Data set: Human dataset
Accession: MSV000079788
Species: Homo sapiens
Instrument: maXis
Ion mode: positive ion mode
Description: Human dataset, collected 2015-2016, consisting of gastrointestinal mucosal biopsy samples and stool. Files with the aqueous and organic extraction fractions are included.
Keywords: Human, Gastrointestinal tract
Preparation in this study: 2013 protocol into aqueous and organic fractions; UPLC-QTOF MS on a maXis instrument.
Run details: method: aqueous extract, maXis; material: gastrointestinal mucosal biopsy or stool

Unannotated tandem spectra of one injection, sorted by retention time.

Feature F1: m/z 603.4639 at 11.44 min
339.2195   100.0; 321.2089   90.0; 357.2305   33.1; 340.2231   24.8; 337.2039   19.7; 319.1903   18.2; 322.2117   12.9; 358.2373   8.1; 338.2090   5.0; 323.2086   4.7; 341.2246   4.5

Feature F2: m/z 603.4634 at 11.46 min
339.2204   100.0; 321.2092   72.9; 340.2227   31.7; 357.2304   23.0; 322.2119   12.9; 319.1929   11.6; 358.2307   7.0; 337.2038   5.2; 341.2242   4.6

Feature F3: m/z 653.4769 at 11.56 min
371.2254   100.0; 372.2298   35.6; 389.2336   30.0; 369.2093   13.0; 393.2266   6.8; 588.8490   6.6; 367.2329   6.5; 135.1122   6.2; 429.6922   6.0; 447.9855   6.0; 235.7928   5.9; 341.1862   5.6; 387.2140   5.5; 628.3829   5.4

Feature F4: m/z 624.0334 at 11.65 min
622.0281   100.0; 540.0043   12.6; 477.9890   4.5

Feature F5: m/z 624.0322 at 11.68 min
622.0284   100.0; 540.0054   15.7; 477.9896   6.3; 558.0165   5.1; 393.9695   4.9

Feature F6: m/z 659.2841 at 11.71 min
659.2847   100.0; 613.0173   20.8; 602.0419   19.7; 165.9844   18.7; 337.9332   18.7; 243.0666   18.5; 494.1876   17.9; 356.0906   17.4; 378.2952   17.4; 430.4637   16.4; 242.1924   16.1; 305.2201   16.1; 320.9316   16.1; 358.8337   16.1

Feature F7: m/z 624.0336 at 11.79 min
622.0287   100.0; 540.0049   11.1; 558.0150   4.9; 477.9905   4.3

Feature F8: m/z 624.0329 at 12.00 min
622.0291   100.0; 540.0037   12.0; 477.9879   5.0; 558.0136   5.0; 393.9713   4.1

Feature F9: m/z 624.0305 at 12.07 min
622.0292   100.0; 540.0050   11.6; 558.0151   4.0

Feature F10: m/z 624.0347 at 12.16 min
622.0282   100.0; 540.0048   13.5; 477.9892   6.0; 558.0150   4.1; 475.9944   4.1

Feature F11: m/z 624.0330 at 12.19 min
622.0287   100.0; 540.0057   13.4; 477.9866   5.1; 558.0162   4.7; 475.9921   4.4

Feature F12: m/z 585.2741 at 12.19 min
299.1375   100.0; 271.1499   14.1; 300.1445   13.0; 507.7693   10.2; 240.1216   9.9; 284.9261   9.9; 203.9620   9.8; 286.1179   9.6; 528.8829   9.6; 133.9833   8.6; 415.1147   8.6; 504.0404   8.6; 138.0989   8.4; 330.2360   8.4

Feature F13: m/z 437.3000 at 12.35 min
169.0248   100.0; 112.9982   72.0; 109.1013   10.4; 114.0222   9.9; 285.0640   9.6; 98.1150   8.4; 252.7776   8.0; 261.8825   7.6; 154.9511   7.4; 248.7844   7.4; 254.1210   7.4; 307.7951   7.4; 114.9848   7.3; 151.9777   7.3

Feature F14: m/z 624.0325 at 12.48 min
622.0286   100.0; 540.0049   13.4; 477.9861   6.1; 558.0153   5.0

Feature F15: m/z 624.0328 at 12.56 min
622.0284   100.0; 540.0041   12.8; 477.9874   4.9; 558.0157   4.4; 475.9936   4.2; 393.9704   4.0

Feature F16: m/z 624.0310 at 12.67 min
622.0282   100.0; 540.0064   13.1; 477.9870   6.4; 558.0133   5.0

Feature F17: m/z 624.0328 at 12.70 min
622.0289   100.0; 540.0051   13.5; 477.9876   5.7

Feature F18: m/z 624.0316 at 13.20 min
622.0290   100.0; 540.0056   14.7; 477.9898   5.8; 475.9897   4.4; 558.0145   4.2

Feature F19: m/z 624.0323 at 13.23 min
622.0277   100.0; 540.0050   15.3; 477.9895   5.5; 393.9701   4.3

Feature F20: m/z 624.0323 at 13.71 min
622.0280   100.0; 540.0059   13.9; 558.0182   5.4; 477.9879   5.1

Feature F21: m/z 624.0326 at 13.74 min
622.0291   100.0; 540.0060   14.5; 558.0135   4.9

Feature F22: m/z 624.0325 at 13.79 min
622.0291   100.0; 540.0052   14.7; 477.9888   5.4; 558.0158   4.6

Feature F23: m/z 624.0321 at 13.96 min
622.0294   100.0; 540.0048   14.4; 477.9876   4.6

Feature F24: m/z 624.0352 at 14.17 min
622.0287   100.0; 540.0039   13.6; 558.0137   6.4; 477.9883   4.5; 455.9858   4.3

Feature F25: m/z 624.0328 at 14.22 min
622.0292   100.0; 540.0051   10.9; 477.9883   6.6; 558.0143   4.4

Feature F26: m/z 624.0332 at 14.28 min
622.0285   100.0; 540.0046   15.2; 477.9893   6.9; 558.0151   5.1

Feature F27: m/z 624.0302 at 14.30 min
622.0287   100.0; 540.0054   14.1; 477.9872   7.1; 558.0164   5.9

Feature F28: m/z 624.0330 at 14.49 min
622.0284   100.0; 540.0056   14.9; 558.0176   6.7; 477.9895   6.3

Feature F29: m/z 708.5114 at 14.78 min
551.3298   100.0; 607.3875   52.1; 495.2660   37.5; 663.4434   36.3; 608.3839   25.2; 552.3297   23.4; 439.2001   23.3; 496.2727   21.0; 664.4537   20.3; 497.2751   14.4; 158.9605   13.7; 665.4636   13.0; 363.1797   11.8; 610.3894   11.5

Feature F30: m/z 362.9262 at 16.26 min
158.9622   100.0; 226.9475   46.5; 184.8868   13.6; 90.9745   11.2; 284.1582   10.6; 195.0853   10.1; 186.8781   9.2; 305.1480   8.5; 258.8645   8.3; 251.0472   8.2; 360.3557   8.2; 255.8629   8.0; 233.8874   7.4; 228.9554   6.9

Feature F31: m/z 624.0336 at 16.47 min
622.0290   100.0; 540.0054   11.9; 477.9886   5.1; 558.0149   4.2

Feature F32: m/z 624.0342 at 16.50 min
622.0292   100.0; 540.0059   12.6; 477.9877   5.7; 558.0150   5.6

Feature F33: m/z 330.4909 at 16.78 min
190.8724   100.0; 172.8618   88.7; 208.8813   60.1; 246.8600   47.3; 218.8682   30.0; 264.8712   27.4; 202.8711   22.4; 201.8634   20.8; 200.8696   18.8; 191.8711   14.7; 236.8725   14.4; 156.8658   14.3; 204.8839   14.2; 226.8946   13.9

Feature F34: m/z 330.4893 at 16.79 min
172.8616   100.0; 190.8717   80.0; 208.8834   71.3; 246.8619   39.3; 200.8686   29.4; 226.8917   24.0; 218.8660   22.4; 202.8668   19.2; 264.8734   17.1; 201.8624   15.8; 254.8883   14.7; 220.8815   13.4; 174.8772   13.1; 247.8595   12.5

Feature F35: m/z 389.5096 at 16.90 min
133.9670   100.0; 246.9197   93.8; 365.2595   82.5; 297.8679   81.4; 176.9917   77.3; 274.8739   77.3; 98.9585   71.1; 289.9431   71.1; 289.9838   68.0; 303.8513   68.0; 271.8434   67.0; 136.9342   66.0; 237.9183   66.0; 327.9250   64.9

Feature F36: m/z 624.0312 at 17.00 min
622.0283   100.0; 540.0047   12.2; 477.9875   4.1

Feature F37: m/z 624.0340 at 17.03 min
622.0301   100.0; 540.0063   12.2; 477.9882   5.0; 558.0154   4.5
